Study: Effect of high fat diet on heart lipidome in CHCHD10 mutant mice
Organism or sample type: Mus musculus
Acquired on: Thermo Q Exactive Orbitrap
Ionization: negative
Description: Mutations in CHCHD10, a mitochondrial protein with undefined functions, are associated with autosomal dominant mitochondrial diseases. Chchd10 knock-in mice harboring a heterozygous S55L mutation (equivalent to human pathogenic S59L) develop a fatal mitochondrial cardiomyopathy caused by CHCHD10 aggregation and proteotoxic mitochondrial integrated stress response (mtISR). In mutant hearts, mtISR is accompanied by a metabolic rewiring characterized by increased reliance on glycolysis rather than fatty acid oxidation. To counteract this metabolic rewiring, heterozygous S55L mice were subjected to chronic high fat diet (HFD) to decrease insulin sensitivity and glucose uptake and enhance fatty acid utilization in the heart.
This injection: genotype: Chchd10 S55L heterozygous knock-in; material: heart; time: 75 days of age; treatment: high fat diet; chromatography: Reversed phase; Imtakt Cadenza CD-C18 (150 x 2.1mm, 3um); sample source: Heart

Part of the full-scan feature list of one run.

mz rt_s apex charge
236.4783 121 1.6e5 -
334.0753 121 1.5e5 -
661.2817 121 1.4e5 -
740.0123 121 1.3e5 -
354.0272 121 1.2e5 -
407.0994 121 1.2e5 -
217.0484 121 1.0e5 -
336.0261 121 9.6e4 -
308.0990 122 3.8e5 -
380.0825 122 3.5e5 -
372.1054 122 3.0e5 -
228.9935 122 2.8e5 -
391.1048 122 2.3e5 -
639.2996 122 2.3e5 1
403.0062 122 1.9e5 -
677.2558 122 1.9e5 -
316.0346 122 1.6e5 -
396.1161 122 1.1e5 -
611.1458 122 1.1e5 -
587.0993 122 1.1e5 -
334.0825 122 9.6e4 -
431.0917 122 9.6e4 -
387.0327 122 9.5e4 -
209.0667 122 7.9e4 -
305.0129 123 5.0e5 -
312.0953 123 4.6e5 -
598.2463 123 3.2e5 1
208.9857 123 3.1e5 -
265.0193 123 2.6e5 -
276.0409 123 2.6e5 -
298.0237 123 2.6e5 -
287.0022 123 2.4e5 -
313.9969 123 1.1e5 -
306.0583 123 1.1e5 -
266.0896 123 8.5e4 -
390.1159 123 8.3e4 -
288.0838 123 7.5e4 -
298.0018 123 6.9e4 -
572.2441 123 6.7e4 -
302.0526 123 6.7e4 -
379.1001 123 6.0e4 -
302.9552 123 6.0e4 -
394.0946 123 4.8e4 -
281.0515 125 4.7e5 -
237.0617 125 1.6e5 -
312.1303 125 1.1e5 -
414.1272 125 9.9e4 -
367.1055 125 9.2e4 -
210.9830 125 9.0e4 -
229.1558 125 7.8e4 -
310.1151 125 7.8e4 -
239.0775 125 7.7e4 -
666.3186 125 6.2e4 -
249.0617 125 6.0e4 -
337.0952 125 5.3e4 -
236.0212 126 3.5e5 -
247.0633 126 2.1e5 -
512.2690 126 2.0e5 1
258.0500 126 1.5e5 -
274.0336 126 1.3e5 -
533.1060 126 5.4e4 -
295.0671 126 5.3e4 -
246.0668 126 5.0e4 -
349.0446 126 5.0e4 -
251.9952 127 5.4e5 -
263.0411 127 4.2e5 1
276.0775 127 3.8e5 1
395.0613 127 3.1e5 1
201.0382 127 2.7e5 1
357.1062 127 2.4e5 1
231.0320 127 1.5e5 -
273.0497 127 1.3e5 -
389.0983 127 1.2e5 -
257.0759 127 9.7e4 -
342.0883 127 9.0e4 -
221.0125 127 8.4e4 -
418.0932 127 7.4e4 -
430.1251 127 6.3e4 -
216.0686 127 6.1e4 -
341.0800 127 5.6e4 -
365.0912 127 5.5e4 -
478.1361 127 5.0e4 -
258.0599 127 4.9e4 -
434.1237 127 4.8e4 -
359.1253 128 3.2e5 1
272.0903 128 7.4e4 -
431.1411 128 6.1e4 -
560.2766 128 5.9e4 -
498.2903 129 2.2e5 1
315.0977 129 8.2e4 -
277.1230 130 4.2e5 1
313.0999 130 1.6e5 -
331.0846 130 1.2e5 -
279.0724 130 1.0e5 -
323.0987 132 3.8e5 1
269.0437 132 3.3e5 1
355.1105 132 3.0e5 1
409.1656 132 9.6e4 1
233.0669 132 9.1e4 -
319.1336 132 6.9e4 -
444.1489 132 5.8e4 -
208.0617 133 5.0e4 -
284.0793 133 4.9e4 -
298.9434 135 7.5e4 -
272.0781 135 7.1e4 -
286.0951 135 5.7e4 -
248.0932 136 5.6e4 -
314.1237 136 5.5e4 -
659.3961 138 6.5e4 1
329.1150 142 2.8e5 1
464.1836 145 7.9e4 1
369.2289 146 2.1e5 1
341.1153 146 1.1e5 1
313.1203 155 2.6e5 -
242.1769 155 1.7e5 1
497.1687 155 7.1e4 1
447.1357 158 1.2e5 1
329.2342 162 1.4e5 1
353.2343 162 5.8e4 1
476.1839 168 9.8e4 -
453.2871 173 2.3e5 1
407.2813 173 1.9e5 1
267.1146 177 7.2e4 1
581.2421 190 2.3e5 1
410.2223 198 4.6e5 1
785.4760 198 1.7e5 1
464.2774 198 1.5e5 1
499.2607 198 8.9e4 1
488.2389 199 7.6e4 -
353.2342 204 6.6e4 1
407.2812 206 2.6e5 1
453.2870 206 5.8e4 1
329.0477 207 4.7e5 1
375.0532 207 1.7e5 1
392.0436 207 1.2e5 1
365.0243 207 9.4e4 1
581.2421 212 5.3e5 1
418.1783 213 5.3e4 1
385.2242 215 6.3e4 1
267.1146 218 7.3e4 1
431.1849 226 3.4e5 1
448.1753 226 1.8e5 1
421.1564 226 1.6e5 1
311.2236 227 4.8e4 1
297.1536 236 4.9e5 1
265.1485 237 3.8e5 1
350.1263 237 5.1e4 1
269.2129 248 6.5e4 1
390.2409 249 6.6e4 1
643.2907 255 2.1e5 1
581.2421 256 1.6e5 1
590.2516 259 4.8e4 1
586.3163 265 6.1e4 1
739.2490 266 1.9e5 1
749.2477 266 1.3e5 1
295.2282 266 6.9e4 -
817.2358 266 6.4e4 1
719.2143 266 6.0e4 1
1239.5855 266 5.6e4 1
484.3285 266 5.5e4 -
687.2774 267 4.2e5 1
704.2687 267 1.1e5 1
755.2650 267 1.0e5 1
703.2508 267 7.2e4 -
807.2369 267 4.8e4 1
544.2688 270 2.4e5 1
239.1655 270 1.1e5 1
396.1467 271 1.1e5 1
379.1566 272 8.7e4 1
309.1748 274 1.0e5 1
663.2774 274 5.9e4 1
215.1655 275 5.9e4 1
279.1640 276 1.1e5 1
555.2740 276 7.3e4 1
520.2691 277 1.4e5 1
498.2638 277 5.6e4 1
645.3062 278 1.4e5 1
570.2854 282 6.2e4 1
562.3164 285 1.7e5 1
391.2865 287 8.4e4 1
531.2741 288 1.0e5 1
421.2277 290 1.3e5 1
353.2010 292 5.6e4 1
317.2127 293 1.3e5 1
563.2571 296 7.8e4 1
460.3287 297 9.5e4 1
575.2614 297 7.4e4 -
474.2629 298 8.6e4 1
512.2996 301 2.1e5 1
748.3062 301 1.8e5 1
271.2282 301 1.4e5 1
1179.6636 301 1.1e5 1
800.2782 301 6.2e4 -
757.2546 301 5.0e4 -
629.3213 302 4.0e5 1
664.3032 302 3.8e5 1
602.3028 302 2.8e5 1
552.3097 302 2.7e5 1
485.0692 302 1.9e5 1
742.2897 302 1.7e5 1
